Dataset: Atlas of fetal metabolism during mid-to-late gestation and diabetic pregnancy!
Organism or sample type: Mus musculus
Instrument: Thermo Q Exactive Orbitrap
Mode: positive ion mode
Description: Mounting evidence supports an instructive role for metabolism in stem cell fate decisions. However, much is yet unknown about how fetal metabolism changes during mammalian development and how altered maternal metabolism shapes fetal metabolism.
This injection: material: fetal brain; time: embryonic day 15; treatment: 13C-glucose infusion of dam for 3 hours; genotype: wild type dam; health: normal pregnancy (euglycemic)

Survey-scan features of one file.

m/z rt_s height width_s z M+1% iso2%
151.086 1093 4.4e3 67 - - -
212.175 1100 4.5e4 42 - - -
136.021 1100 3.2e4 25 - - -
160.108 1100 4.4e3 50 - - -
239.148 1100 4.0e3 46 - - -
117.091 1100 3.9e3 43 - - -
100.040 1100 3.7e3 114 - - -
184.961 1104 7.0e3 272 - - -
234.917 1104 6.4e3 138 - - -
180.964 1104 4.7e3 155 - - -
84.045 1104 3.6e3 43 - - -
212.051 1111 1.4e4 39 - - -
164.930 1111 1.2e4 186 - - -
188.941 1111 6.8e3 276 - - -
126.053 1111 6.1e3 141 - - -
189.123 1111 4.2e3 71 - - -
180.102 1111 4.1e3 50 - - -
184.133 1111 4.0e3 60 - - -
168.946 1115 3.3e4 166 - - -
226.936 1115 1.6e4 248 - - -
212.137 1115 1.3e4 176 - - -
212.054 1115 1.1e4 25 - - -
118.073 1115 5.7e3 25 - - -
292.907 1115 5.2e3 134 - - -
421.320 1115 3.3e3 14 - - -
128.953 1118 7.6e4 248 - - -
212.058 1118 4.0e4 50 - - -
142.948 1118 2.0e4 266 - - -
218.948 1118 1.7e4 276 - - -
228.950 1118 8.6e3 280 - - -
300.201 1118 4.1e3 57 - - -
330.201 1118 3.7e3 85 - - -
268.893 1122 1.0e4 228 - - -
212.073 1122 8.8e3 54 - - -
278.927 1122 4.7e3 192 - - -
104.099 1125 4.6e3 56 - - -
362.897 1129 7.6e3 266 - - -
285.199 1129 3.7e3 25 - - -
223.954 1133 6.5e3 269 - - -
220.925 1133 5.9e3 151 - - -
187.945 1133 5.8e3 269 - - -
296.051 1133 4.9e3 120 - - -
185.153 1133 3.8e3 113 - - -
187.108 1133 3.8e3 21 - - -
422.863 1136 7.6e3 231 - - -
144.043 1136 6.2e3 308 - - -
240.048 1143 6.8e3 273 - - -
298.921 1143 4.6e3 67 - - -
250.933 1143 4.1e3 110 - - -
200.201 1143 3.6e3 42 - - -
306.928 1147 5.3e3 259 - - -
286.201 1147 3.9e3 85 - - -
212.014 1150 3.6e4 14 - - -
203.955 1150 2.8e4 286 - - -
206.943 1150 7.1e3 272 - - -
137.081 1150 4.1e3 70 - - -
171.120 1150 3.6e3 67 - - -
264.933 1150 3.5e3 39 - - -
212.179 1154 2.8e4 10 - - -
140.971 1154 2.2e4 283 - - -
280.263 1154 3.7e3 24 - - -
151.086 1154 3.5e3 39 - - -
177.993 1157 6.9e3 276 - - -
235.977 1157 4.9e3 262 - - -
216.159 1157 3.5e3 57 - - -
359.921 1161 9.7e3 272 - - -
212.075 1161 7.9e3 46 - - -
406.886 1161 6.3e3 248 - - -
161.999 1161 5.7e3 165 - - -
179.010 1161 5.3e3 203 - - -
289.957 1161 3.5e3 50 - - -
212.064 1164 2.2e4 25 - - -
384.904 1164 6.5e3 272 - - -
262.938 1164 6.1e3 272 - - -
237.001 1164 5.0e3 208 - - -
201.123 1164 5.0e3 307 - - -
321.912 1168 6.3e3 272 - - -
242.999 1168 3.6e3 95 - - -
212.127 1171 4.6e4 24 - - -
277.971 1171 3.7e3 35 - - -
212.058 1175 2.9e4 21 - - -
120.024 1175 1.7e4 335 - - -
217.950 1175 7.2e3 272 - - -
118.052 1175 5.8e3 122 - - -
112.051 1175 3.8e3 103 - - -
212.012 1178 4.6e4 32 - - -
219.982 1178 3.3e4 279 - - -
340.915 1178 1.6e4 283 - - -
274.959 1178 6.8e3 272 - - -
171.088 1178 4.4e3 42 - - -
171.053 1178 3.8e3 46 - - -
104.059 1178 3.3e3 32 - - -
294.024 1182 7.7e3 282 - - -
102.013 1182 7.1e3 328 - - -
84.045 1182 3.9e3 95 - - -
172.169 1182 3.7e3 88 - - -
216.123 1182 3.6e3 110 - - -
180.044 1186 3.0e4 334 - - -
300.922 1186 1.2e4 286 - - -
162.070 1186 1.1e4 338 - - -
212.078 1186 9.5e3 187 - - -
538.838 1186 5.1e3 199 - - -
206.102 1186 4.8e3 248 - - -
189.123 1186 3.6e3 73 - - -
212.179 1189 3.6e4 38 - - -
212.015 1189 2.9e4 21 - - -
163.033 1189 1.7e4 292 - - -
203.006 1189 1.1e4 276 - - -
275.977 1189 5.9e3 255 - - -
116.107 1189 4.3e3 109 - - -
113.071 1189 4.2e3 91 - - -
72.081 1192 4.1e4 238 - - -
297.959 1192 2.9e4 296 - - -
76.040 1192 2.4e4 345 - - -
274.943 1192 1.7e4 293 - - -
212.053 1192 1.2e4 74 - - -
177.054 1192 4.4e3 276 - - -
187.107 1192 4.0e3 28 - - -
215.076 1192 3.9e3 35 - - -
239.932 1192 3.9e3 88 - - -
331.943 1192 3.6e3 60 - - -
89.108 1196 1.7e5 241 - - -
143.039 1196 1.4e5 322 - - -
212.130 1196 4.6e4 45 - - -
142.005 1196 2.1e4 280 - - -
296.925 1196 2.0e4 286 - - -
165.067 1196 1.7e4 307 - - -
437.898 1196 6.7e3 272 - - -
201.973 1196 5.4e3 262 - - -
415.915 1196 4.5e3 229 - - -
280.983 1199 6.2e3 262 - - -
118.072 1199 5.5e3 73 - - -
223.980 1199 5.3e3 269 - - -
355.945 1199 4.3e3 73 - - -
169.086 1203 4.4e3 87 - - -
225.123 1203 4.2e3 28 - - -
257.967 1206 6.5e3 283 - - -
347.980 1206 4.9e3 254 - - -
232.118 1206 3.8e3 98 - - -
198.001 1210 3.5e4 303 - - -
419.891 1210 3.9e3 80 - - -
275.956 1210 3.9e3 109 - - -
308.999 1210 3.7e3 31 - - -
200.164 1210 3.6e3 24 - - -
273.959 1213 5.7e4 293 - - -
216.048 1213 1.2e4 269 - - -
375.924 1213 7.2e3 262 - - -
118.100 1213 5.7e3 77 - - -
299.955 1213 4.8e3 206 - - -
216.159 1213 4.0e3 39 - - -
104.082 1213 3.4e3 28 - - -
138.066 1213 3.4e3 52 - - -
212.127 1217 4.9e4 38 - - -
127.075 1217 3.8e3 59 - - -
200.950 1217 3.8e3 66 - - -
316.990 1220 3.7e3 97 - - -
90.111 1224 7.9e3 223 - - -
313.954 1224 4.6e3 168 - - -
397.906 1224 3.5e3 63 - - -
212.175 1227 5.3e4 45 - - -
143.048 1227 1.0e4 290 - - -
222.946 1227 7.6e3 276 - - -
198.961 1227 7.5e3 269 - - -
171.172 1227 5.1e3 52 - - -
198.016 1227 5.0e3 262 - - -
300.194 1227 4.9e3 80 - - -
319.929 1227 4.7e3 139 - - -
239.932 1227 4.6e3 62 - - -
192.159 1227 3.9e3 97 - - -
150.026 1227 3.5e3 73 - - -
298.921 1231 3.4e3 28 - - -
196.967 1235 1.2e4 279 - - -
96.024 1235 4.0e3 55 - - -
118.091 1235 3.5e3 21 - - -
212.111 1238 9.2e3 108 - - -
239.148 1238 4.2e3 35 - - -
189.123 1238 4.2e3 110 - - -
206.139 1238 4.0e3 87 - - -
200.201 1238 3.6e3 28 - - -
151.086 1238 3.6e3 21 - - -
253.966 1241 3.5e3 55 - - -
212.131 1245 2.3e4 28 - - -
218.984 1248 7.1e3 273 - - -
112.051 1248 4.4e3 56 - - -
139.982 1248 3.9e3 45 - - -
212.126 1252 3.0e4 20 - - -
207.073 1252 4.5e3 97 - - -
112.076 1252 4.1e3 35 - - -
161.050 1252 4.1e3 125 - - -
288.195 1252 3.6e3 41 - - -
133.097 1255 2.1e4 222 - - -
157.028 1255 1.3e4 300 - - -
370.233 1255 4.6e3 156 - - -
224.941 1255 4.4e3 59 - - -
296.051 1255 4.2e3 38 - - -
175.107 1255 3.5e3 52 - - -
201.993 1255 3.3e3 21 - - -
445.054 1255 3.1e3 35 - - -
212.178 1262 5.0e4 27 - - -
277.970 1262 4.0e3 59 - - -
